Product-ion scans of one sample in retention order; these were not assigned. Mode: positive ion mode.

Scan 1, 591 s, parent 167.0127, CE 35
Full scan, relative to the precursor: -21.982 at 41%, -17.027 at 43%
mz: [125.8514]
intensity: [100]

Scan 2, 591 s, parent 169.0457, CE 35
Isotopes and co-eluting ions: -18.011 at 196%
mz: [127.9005,145.7820]
intensity: [100,5]

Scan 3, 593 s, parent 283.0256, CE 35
mz: [180.2005,236.1080,237.1069,241.8801,247.2277,259.7104,265.1840]
intensity: [5,4,20,100,5,18,11]

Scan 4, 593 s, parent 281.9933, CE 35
mz: [180.1698,198.9458,222.9322,234.9862,236.0617,237.2679,237.9863,239.1566,240.9048,253.9611,263.0753,264.1680,265.1231,265.9974]
intensity: [16,8,13,12,50,5,8,8,100,13,9,15,6,7]

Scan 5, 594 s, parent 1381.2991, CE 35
mz: [641.0667,769.5757]
intensity: [63,100]

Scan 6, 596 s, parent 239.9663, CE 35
mz: [198.8464,216.8085]
intensity: [100,8]

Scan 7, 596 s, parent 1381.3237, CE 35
mz: [782.8469,1253.9495,1323.6722]
intensity: [100,66,96]

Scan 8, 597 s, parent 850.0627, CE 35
mz: [575.7028,605.1635,605.7744,606.7235,643.0136,654.9810,704.7087,719.2666,720.0308,720.8748,733.9755,734.6810,735.8137,784.8583]
intensity: [13,8,8,7,7,7,8,39,65,41,15,100,28,8]

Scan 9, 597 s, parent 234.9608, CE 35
mz: [104.9171,122.0333,145.8767,148.9649,167.1075,175.0620,179.1416,187.9509,189.0614,190.9029,193.2158,214.1489,216.9979,225.2811]
intensity: [5,11,6,9,7,10,54,17,100,46,19,10,43,16]

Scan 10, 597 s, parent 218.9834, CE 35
mz: [144.9649,147.0392,173.0079,174.8301,190.8601,200.9196]
intensity: [6,4,64,100,37,5]

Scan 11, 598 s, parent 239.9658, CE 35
mz: [198.8495,216.7343]
intensity: [100,9]

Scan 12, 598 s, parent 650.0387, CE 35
mz: [491.7628,492.7154,494.2481,495.0579,495.9833,540.9160,576.7629,596.5477,603.9462,605.8605,622.0193,623.1002,626.9272,632.0585]
intensity: [34,100,39,75,44,45,72,35,73,39,84,87,63,52]

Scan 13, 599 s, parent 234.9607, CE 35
mz: [104.9190,122.0401,144.0124,175.0222,178.9948,189.1256,190.9984,193.2117,197.7786,206.2111,207.0429,211.1905,213.9844,223.0310]
intensity: [10,16,7,11,67,100,59,10,7,15,19,6,14,7]

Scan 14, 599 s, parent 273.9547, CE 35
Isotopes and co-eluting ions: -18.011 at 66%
mz: [214.9699,226.9418,227.9288,255.1328]
intensity: [100,5,22,5]

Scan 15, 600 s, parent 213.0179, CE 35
mz: [85.1128,143.1534,144.1368,149.0506,157.1485,167.0670,169.0536,169.9323,171.1837,171.9929,182.9690,184.9987,195.0706,201.0658]
intensity: [45,11,19,50,11,62,71,100,28,37,93,68,99,70]

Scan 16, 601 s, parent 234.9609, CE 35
mz: [112.9152,121.9882,179.0752,188.0599,188.9235,190.0265,190.9370,193.1210,205.9281,206.9218,214.1858,216.1028,217.0410,225.2750]
intensity: [7,23,54,26,100,11,48,18,7,20,7,14,21,32]

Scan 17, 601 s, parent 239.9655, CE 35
mz: [198.9293,216.8234]
intensity: [100,9]

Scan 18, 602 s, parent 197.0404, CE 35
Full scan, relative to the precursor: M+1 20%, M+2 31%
mz: [104.9570,110.9248,118.9378,148.0983,150.9784,153.9671,155.1881,155.9039,167.0206,169.0054,175.1083,179.0434,184.9854,187.0887]
intensity: [58,7,23,12,67,6,23,39,10,100,6,67,30,8]

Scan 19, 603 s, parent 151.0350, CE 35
mz: [109.8426,127.8923]
intensity: [100,4]

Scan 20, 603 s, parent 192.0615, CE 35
mz: [118.8505,125.1356,127.1022,132.8722,135.8888,146.1569,148.0141,149.1347,149.9509,150.9852,156.2020,163.9196,170.9621,180.0123]
intensity: [21,4,13,12,17,24,8,13,20,60,14,54,100,43]

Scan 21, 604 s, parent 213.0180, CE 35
mz: [68.9615,127.0353,148.9506,154.9848,157.1539,167.0460,169.0740,169.9657,171.9680,182.9710,184.8881,192.0441,194.0469,194.9996]
intensity: [13,15,21,14,27,75,29,38,42,68,47,64,20,100]

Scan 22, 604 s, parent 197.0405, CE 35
mz: [104.9691,119.0733,135.1161,137.9717,150.9355,153.1089,154.9918,156.0378,166.9614,169.0545,174.9847,176.1807,177.1089,179.0593]
intensity: [100,25,9,14,34,72,13,37,12,73,25,45,9,39]

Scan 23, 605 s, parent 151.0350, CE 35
mz: [109.9061,127.8887]
intensity: [100,5]

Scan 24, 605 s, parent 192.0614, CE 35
mz: [133.0618,135.1553,144.0305,144.8653,145.9798,147.9999,149.9799,150.8420,156.0707,162.9464,171.0917,177.1556,179.9618,183.2022]
intensity: [28,34,24,13,14,62,81,91,61,15,100,16,21,63]

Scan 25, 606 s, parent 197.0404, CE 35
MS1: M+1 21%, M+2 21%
mz: [84.9690,94.9144,104.9637,118.9942,150.9511,152.8791,155.0626,156.0072,160.9729,166.9381,169.0407,170.0603,179.1991,193.8417]
intensity: [34,11,100,19,32,68,6,33,7,18,43,6,39,8]

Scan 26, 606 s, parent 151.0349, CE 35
mz: [109.8651,127.9034]
intensity: [100,5]

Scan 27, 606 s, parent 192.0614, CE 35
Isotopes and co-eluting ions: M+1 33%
mz: [118.9992,121.1080,132.8559,135.1025,147.8527,150.1531,151.0282,156.1992,164.0423,170.9852,171.8355,173.1540,174.0102,180.2105]
intensity: [25,21,21,20,41,79,94,97,100,65,46,17,66,55]

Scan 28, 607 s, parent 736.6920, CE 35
mz: [442.9394,605.1161,606.7468,621.1956,622.8524,673.7645,679.3820,690.0244,702.8024,708.9136,718.5249]
intensity: [11,17,52,5,100,11,13,16,16,12,7]

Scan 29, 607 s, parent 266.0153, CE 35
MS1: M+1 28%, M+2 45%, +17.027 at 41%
mz: [220.1197,222.1422,224.9642,242.8025,247.1087]
intensity: [5,3,100,20,5]

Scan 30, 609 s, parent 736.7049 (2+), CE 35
mz: [450.0696,590.8705,606.8795,620.9096,663.3972,801.9460,899.6351]
intensity: [13,16,60,23,100,51,14]

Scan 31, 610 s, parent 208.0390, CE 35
mz: [133.9339,146.0111,150.9655,152.0124,161.9718,163.1309,164.0689,166.9872,184.9437,187.0115,190.1279,191.0256,195.8510,199.0687]
intensity: [6,5,7,11,15,4,6,100,19,7,18,4,5,4]

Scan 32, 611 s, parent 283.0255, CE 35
mz: [242.0189,247.1549,259.7691,265.2774]
intensity: [100,5,13,5]

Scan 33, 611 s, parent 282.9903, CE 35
mz: [237.0100,241.9735,265.0994]
intensity: [3,100,7]

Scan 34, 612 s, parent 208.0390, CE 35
mz: [133.0634,134.0225,138.0360,146.1069,151.0235,151.9042,161.9335,164.1766,167.0425,178.0250,180.0744,190.1754,191.1161]
intensity: [8,6,11,4,8,13,28,3,100,3,4,22,4]

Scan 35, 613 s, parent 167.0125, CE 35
mz: [125.8349]
intensity: [100]

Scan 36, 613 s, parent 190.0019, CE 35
mz: [130.0823,130.9793,143.1451,144.0234,145.9856,149.0089,160.0679,160.9751,161.9876,168.8889,172.1507,177.8126,181.0410,186.0370]
intensity: [27,26,19,46,10,12,9,10,8,100,21,41,13,6]

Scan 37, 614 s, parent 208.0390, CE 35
mz: [133.0981,138.0105,148.8723,150.1476,150.9786,152.0350,161.9809,166.9182,180.0703,184.9467,195.9535,199.0575]
intensity: [4,4,5,3,15,12,21,100,5,11,10,6]

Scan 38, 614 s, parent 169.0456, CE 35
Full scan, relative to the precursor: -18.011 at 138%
mz: [127.8834,145.8581]
intensity: [100,5]

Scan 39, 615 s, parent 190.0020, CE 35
mz: [130.0206,131.0317,133.9979,143.0981,144.0012,144.8757,145.9226,148.1266,149.0083,167.9771,169.0592,172.0362,172.9776,177.8091]
intensity: [26,21,11,7,100,12,13,21,27,9,71,39,9,44]

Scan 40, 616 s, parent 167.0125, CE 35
mz: [68.9850,95.0244,106.9991,108.9812,112.9604,117.0725,118.1176,121.0732,123.0983,131.0516,138.0951,139.0013,143.8986,149.0210]
intensity: [4,8,8,4,3,5,3,23,4,9,8,51,28,100]

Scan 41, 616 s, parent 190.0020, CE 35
mz: [129.0826,129.9344,131.0021,131.9361,143.9671,147.1590,148.0717,148.9519,162.0426,169.0210,171.0111,172.0738,173.0192,177.8130]
intensity: [7,28,15,5,100,8,26,25,12,80,12,48,13,31]

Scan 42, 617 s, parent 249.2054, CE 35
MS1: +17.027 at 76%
mz: [100.9103,114.9723,117.0496,173.0772,174.8789,187.0463,192.9929,202.9774,208.0436,221.0113,231.0522]
intensity: [8,46,11,100,10,3,6,12,5,3,29]

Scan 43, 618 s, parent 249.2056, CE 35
mz: [100.8558,114.8921,116.8785,173.1221,174.8422,189.0234,192.9561,203.1207,207.9610,230.9586]
intensity: [8,32,16,100,6,5,5,9,4,22]

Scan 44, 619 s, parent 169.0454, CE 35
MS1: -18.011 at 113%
mz: [127.8988]
intensity: [100]

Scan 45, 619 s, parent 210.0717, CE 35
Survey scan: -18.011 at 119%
mz: [71.9478,124.0659,151.0562,163.9921,164.8942,168.2197,168.9603,190.9864,192.0853,193.1250,194.1143,194.9347,198.1187,201.0894]
intensity: [5,6,12,27,8,25,89,9,72,100,14,19,27,53]

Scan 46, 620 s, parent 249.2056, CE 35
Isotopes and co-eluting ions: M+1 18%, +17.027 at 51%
mz: [100.8687,114.9787,116.9121,159.1699,173.1147,174.7999,189.0265,192.9557,203.0057,221.0963,231.1186]
intensity: [5,32,17,3,100,8,3,3,15,4,24]

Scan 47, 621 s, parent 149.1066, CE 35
mz: [130.9997]
intensity: [100]

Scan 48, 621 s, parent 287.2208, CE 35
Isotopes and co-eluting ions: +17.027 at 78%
mz: [174.9751,186.8334,203.0561,222.9616,225.0669,240.9553,246.0153,258.9766,264.0541,265.9481,268.1786,269.2434,275.3326,277.9022]
intensity: [8,7,14,10,22,12,27,13,12,10,32,100,8,12]

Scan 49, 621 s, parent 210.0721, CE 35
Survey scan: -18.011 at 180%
mz: [148.1202,153.0597,164.1014,166.1425,168.1517,168.9502,181.8353,186.8034,187.8078,189.2123,191.9038,193.0325,197.9689,201.1688]
intensity: [4,6,25,5,19,100,16,31,4,42,63,79,4,34]

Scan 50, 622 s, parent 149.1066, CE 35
mz: [130.9509]
intensity: [100]

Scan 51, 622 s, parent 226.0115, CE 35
mz: [105.0611,119.9233,146.9102,179.9637,181.8512,184.9595,202.7826,205.0881,207.0395,208.0762,209.1463,213.8923,216.7609]
intensity: [4,5,4,8,5,100,12,10,11,12,5,7,6]

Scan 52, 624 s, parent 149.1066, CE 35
mz: [130.9347]
intensity: [100]

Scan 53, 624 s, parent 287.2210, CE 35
mz: [124.9735,175.0141,203.1027,209.1096,212.9837,222.9926,224.9753,229.1767,241.0917,245.2416,245.9835,259.0920,268.2130,269.1126]
intensity: [11,14,29,10,16,18,29,12,33,10,39,11,73,100]

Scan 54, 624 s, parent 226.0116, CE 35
mz: [147.0151,180.0219,184.9755,205.0667,208.1519,210.0929]
intensity: [9,12,100,8,17,6]

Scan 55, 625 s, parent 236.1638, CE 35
mz: [151.0083,166.0189,218.0328,221.0142]
intensity: [9,100,5,4]

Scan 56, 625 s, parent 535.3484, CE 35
mz: [266.9327,281.1038,375.0592,389.3829,476.2926,503.1225,519.3516]
intensity: [5,79,3,3,4,3,100]

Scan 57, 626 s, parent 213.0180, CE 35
mz: [97.0183,109.1143,111.0282,121.1020,134.8548,152.9422,154.8872,170.8882,171.9658,177.0427,183.1717,190.1239,195.1174,203.9621]
intensity: [6,6,7,12,8,8,7,12,36,32,12,7,100,38]

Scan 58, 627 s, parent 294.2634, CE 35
mz: [234.9493,248.2147,249.0692,252.7454,275.9694]
intensity: [3,30,100,4,9]

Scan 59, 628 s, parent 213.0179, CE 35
mz: [88.0040,126.8956,139.0809,148.9353,152.9550,169.0715,171.9877,177.1585,179.1915,182.1070,183.1348,194.9687,196.0273,200.8403]
intensity: [14,6,9,11,6,6,22,20,6,9,7,100,5,6]

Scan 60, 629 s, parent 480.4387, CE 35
mz: [332.1658,338.3222,374.0600,376.0251,395.9306,415.0795,433.9604,436.0780,438.0254,444.0865,457.2645,458.0768,464.3211,475.8665]
intensity: [18,100,18,29,38,21,37,37,25,24,17,31,44,34]

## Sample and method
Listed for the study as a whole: Petroselinum crispum, blank sample
Mass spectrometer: LTQ-FT (Thermo Fisher Scientific)
Sample: organism: Petroselinum crispum; cultivar: Paramount; treatment: greenhouse grown, 15N labeled; tissue: shoot
Title: LC-MS analysis of parsley
Accession: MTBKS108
